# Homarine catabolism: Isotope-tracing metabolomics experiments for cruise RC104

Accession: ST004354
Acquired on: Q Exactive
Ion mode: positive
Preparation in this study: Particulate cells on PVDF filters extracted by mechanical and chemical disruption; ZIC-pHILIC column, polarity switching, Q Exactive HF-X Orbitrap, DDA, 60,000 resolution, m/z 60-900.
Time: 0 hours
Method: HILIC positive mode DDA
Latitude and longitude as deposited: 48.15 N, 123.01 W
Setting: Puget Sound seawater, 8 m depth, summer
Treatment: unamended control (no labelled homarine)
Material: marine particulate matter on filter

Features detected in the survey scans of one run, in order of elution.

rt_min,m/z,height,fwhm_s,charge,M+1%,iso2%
9.84,132.1294,1.7e4,15,-,-,-
9.84,753.0213,1.6e4,27,-,-,-
9.84,156.1494,1.1e4,43,-,-,-
9.84,187.1262,9.8e3,69,-,-,-
9.84,212.0201,9.6e3,15,-,-,-
9.84,98.0604,9.2e3,45,-,-,-
9.86,136.0755,2.1e4,21,-,-,-
9.86,132.1817,1.7e4,19,-,-,-
9.86,165.0545,1.5e4,24,-,-,-
9.86,146.0640,1.5e4,17,-,-,-
9.86,91.0547,1.5e4,71,-,-,-
9.86,218.1496,1.4e4,16,-,-,-
9.86,174.9879,9.9e3,19,-,-,-
9.86,184.0566,9.6e3,20,-,-,-
9.86,180.0728,9.2e3,17,-,-,-
9.89,84.0579,3.5e4,42,-,-,-
9.89,60.0580,1.9e4,20,-,-,-
9.89,115.0601,1.7e4,30,-,-,-
9.89,272.1335,1.6e4,19,-,-,-
9.89,172.0368,1.3e4,45,-,-,-
9.89,127.0502,9.7e3,61,-,-,-
9.89,145.0009,9.0e3,27,-,-,-
9.89,112.0620,7.7e3,34,-,-,-
9.90,144.0783,1.3e4,5,-,-,-
9.90,142.0097,8.9e3,21,-,-,-
9.90,206.0844,8.1e3,20,-,-,-
9.90,202.0032,7.9e3,20,-,-,-
9.92,132.4955,3.5e4,11,-,-,-
9.92,761.0100,2.4e4,41,-,-,-
9.92,200.9620,2.1e4,42,-,-,-
9.92,180.1017,2.0e4,19,-,-,-
9.92,245.1856,1.7e4,13,-,-,-
9.92,203.0431,1.6e4,41,-,-,-
9.92,291.9328,1.2e4,19,-,-,-
9.92,470.3694,1.2e4,20,-,-,-
9.92,110.0715,1.1e4,110,-,-,-
9.92,188.0915,6.8e3,10,-,-,-
9.95,131.7099,3.3e4,10,-,-,-
9.95,151.0422,1.8e4,13,-,-,-
9.95,184.9840,8.5e3,16,-,-,-
9.97,157.9872,1.0e4,19,-,-,-
9.97,114.1045,9.1e3,16,-,-,-
9.99,179.1622,1.2e4,51,-,-,-
9.99,171.9943,1.2e4,24,-,-,-
9.99,157.1698,1.2e4,10,-,-,-
9.99,215.0886,1.2e4,11,-,-,-
9.99,203.1389,9.6e3,27,-,-,-
10.02,86.0799,1.3e4,95,-,-,-
10.02,208.9840,1.3e4,23,-,-,-
10.02,144.1381,1.2e4,47,-,-,-
10.04,183.9958,1.4e4,24,-,-,-
10.04,260.9864,1.2e4,15,-,-,-
10.04,301.9057,1.2e4,31,-,-,-
10.04,165.9605,1.1e4,12,-,-,-
10.04,345.0023,9.1e3,13,-,-,-
10.06,212.0737,1.2e4,16,-,-,-
10.06,182.9870,1.1e4,21,-,-,-
10.06,185.9871,1.1e4,25,-,-,-
10.06,62.0191,9.6e3,5,-,-,-
10.06,184.9673,8.9e3,9,-,-,-
10.08,95.0490,2.3e4,26,-,-,-
10.08,610.0550,1.6e4,17,-,-,-
10.08,343.0050,1.6e4,16,-,-,-
10.10,421.5481,2.9e4,14,-,-,-
10.10,99.0556,1.9e4,36,-,-,-
10.10,93.0217,1.3e4,42,-,-,-
10.10,174.0104,1.0e4,9,-,-,-
10.12,714.5631,3.0e4,23,-,-,-
10.12,337.0508,2.9e4,11,-,-,-
10.12,135.0251,2.8e4,26,-,-,-
10.12,124.0064,1.5e4,10,-,-,-
10.14,139.0472,2.9e4,14,-,-,-
10.14,95.5459,2.7e4,21,-,-,-
10.14,62.0191,2.4e4,13,-,-,-
10.14,392.0507,2.3e4,7,-,-,-
10.14,135.0166,2.1e4,23,-,-,-
10.14,743.0941,1.6e4,23,-,-,-
10.16,714.0271,2.9e4,35,-,-,-
10.16,341.0449,2.7e4,20,-,-,-
10.16,135.0693,2.4e4,11,-,-,-
10.16,135.1455,1.8e4,5,-,-,-
10.16,134.9483,1.6e4,6,-,-,-
10.16,165.1466,1.4e4,51,-,-,-
10.18,232.0435,2.7e4,15,-,-,-
10.18,662.0591,2.5e4,16,-,-,-
10.18,90.0611,2.5e4,47,-,-,-
10.18,741.0968,2.4e4,29,-,-,-
10.18,155.9808,2.2e4,69,-,-,-
10.18,873.5728,1.9e4,22,-,-,-
10.20,819.0714,3.5e4,33,-,-,-
10.20,552.5583,3.0e4,21,-,-,-
10.20,554.5551,2.6e4,13,-,-,-
10.20,823.0661,2.6e4,27,-,-,-
10.20,197.0100,2.5e4,54,-,-,-
10.20,656.0677,2.2e4,15,-,-,-
10.20,365.5499,2.1e4,36,-,-,-
10.20,139.0421,2.1e4,17,-,-,-
10.20,600.0197,1.4e4,34,-,-,-
10.22,711.5674,3.2e4,15,1,70,-
10.22,313.5451,2.0e4,31,-,-,-
10.22,88.0220,2.0e4,22,-,-,-
10.24,553.5568,3.0e4,26,-,-,-
10.24,869.0791,2.6e4,27,-,-,-
10.24,817.0745,2.6e4,23,-,-,-
10.24,710.5694,2.3e4,11,-,-,-
10.24,739.0996,1.9e4,33,-,-,-
10.27,60.0581,3.2e4,25,-,-,-
10.27,289.0406,2.9e4,23,-,-,-
10.27,366.5484,2.7e4,26,-,-,-
10.27,135.0227,2.5e4,21,-,-,-
10.27,416.5558,2.2e4,20,-,-,-
10.27,241.1544,2.1e4,86,-,-,-
10.27,87.0445,1.9e4,19,-,-,-
10.27,716.5605,1.6e4,11,-,-,-
10.27,397.0440,1.5e4,17,-,-,-
10.27,123.6748,1.3e4,16,-,-,-
10.27,65.0228,1.0e4,11,-,-,-
10.29,603.0649,3.4e4,27,-,-,-
10.29,417.5542,3.2e4,21,-,-,-
10.29,344.0409,3.1e4,38,-,-,-
10.29,420.5498,2.9e4,11,-,-,-
10.29,310.5494,2.3e4,16,-,-,-
10.29,141.0666,2.2e4,26,-,-,-
10.29,215.0885,1.7e4,27,-,-,-
10.31,450.0473,3.4e4,31,-,-,-
10.31,137.1153,2.7e4,105,-,-,-
10.31,238.1533,2.6e4,12,-,-,-
10.31,95.0494,2.4e4,11,-,-,-
10.31,449.0479,2.2e4,8,-,-,-
10.31,162.1276,1.5e4,56,-,-,-
10.31,212.0200,1.5e4,43,-,-,-
10.31,367.4968,1.5e4,17,-,-,-
10.31,724.0112,1.3e4,8,-,-,-
10.33,722.0151,2.9e4,39,-,-,-
10.33,713.5648,2.7e4,18,-,-,-
10.33,202.1072,2.3e4,23,-,-,-
10.33,230.0465,2.0e4,17,-,-,-
10.33,88.0398,1.9e4,8,-,-,-
10.33,99.0556,1.7e4,16,-,-,-
10.33,220.9606,1.2e4,39,-,-,-
10.34,101.0713,3.3e4,25,-,-,-
10.34,105.0904,3.2e4,27,-,-,-
10.34,503.0504,3.1e4,17,-,-,-
10.34,658.0657,2.7e4,21,-,-,-
10.34,215.0892,1.7e4,26,-,-,-
10.34,73.0347,1.6e4,15,-,-,-
10.34,722.0514,1.5e4,16,-,-,-
10.34,174.0040,1.0e4,10,-,-,-
10.36,821.0690,3.2e4,30,-,-,-
10.36,84.0578,2.8e4,7,-,-,-
10.36,660.0620,2.7e4,38,-,-,-
10.36,236.9864,2.2e4,54,-,-,-
10.36,128.6874,2.0e4,11,-,-,-
10.36,872.5746,1.9e4,12,-,-,-
10.36,185.1283,1.7e4,16,-,-,-
10.36,222.1156,1.7e4,19,-,-,-
10.36,129.4459,1.4e4,7,-,-,-
10.36,200.0012,1.3e4,19,-,-,-
10.36,601.0178,1.3e4,25,-,-,-
10.36,97.0400,1.3e4,6,-,-,-
10.36,165.1467,1.2e4,11,-,-,-
10.38,364.5512,2.2e4,21,-,-,-
10.38,495.0626,1.5e4,18,-,-,-
10.38,129.1022,1.5e4,53,-,-,-
10.38,760.0271,1.4e4,11,-,-,-
10.41,198.1276,2.1e4,20,-,-,-
10.41,217.0885,1.7e4,17,-,-,-
10.41,743.0942,1.2e4,25,-,-,-
10.42,216.0950,1.7e4,23,-,-,-
10.42,662.0592,1.6e4,14,-,-,-
10.42,421.5487,1.5e4,16,-,-,-
10.42,141.1385,9.0e3,25,-,-,-
10.45,84.0579,3.0e4,9,-,-,-
10.45,158.1174,2.1e4,24,-,-,-
10.45,162.0953,1.0e4,12,-,-,-
10.45,230.2476,1.0e4,10,-,-,-
10.45,195.0065,8.9e3,37,-,-,-
10.45,134.0964,7.4e3,8,-,-,-
10.47,178.1225,2.8e4,27,-,-,-
10.47,107.0607,8.9e3,34,-,-,-
10.49,274.2736,1.5e4,45,-,-,-
10.49,550.5609,1.3e4,15,-,-,-
10.49,555.5540,1.2e4,15,-,-,-
10.49,128.9831,1.0e4,33,-,-,-
10.49,312.9999,7.9e3,10,-,-,-
10.51,761.0259,1.0e4,16,-,-,-
10.51,140.9971,9.1e3,9,-,-,-
10.54,147.0915,1.6e4,20,-,-,-
10.54,357.2855,1.2e4,12,-,-,-
10.54,163.0600,1.1e4,14,-,-,-
10.54,97.0845,6.9e3,16,-,-,-
10.56,184.9673,2.1e4,32,-,-,-
10.56,260.9866,1.2e4,33,-,-,-
10.56,345.0021,8.9e3,18,-,-,-
10.56,211.9776,8.4e3,28,-,-,-
10.57,151.0422,3.1e4,19,-,-,-
10.57,223.9541,1.5e4,22,-,-,-
10.57,157.1698,1.3e4,32,-,-,-
10.57,91.0547,8.9e3,64,-,-,-
10.57,220.1177,8.3e3,11,-,-,-
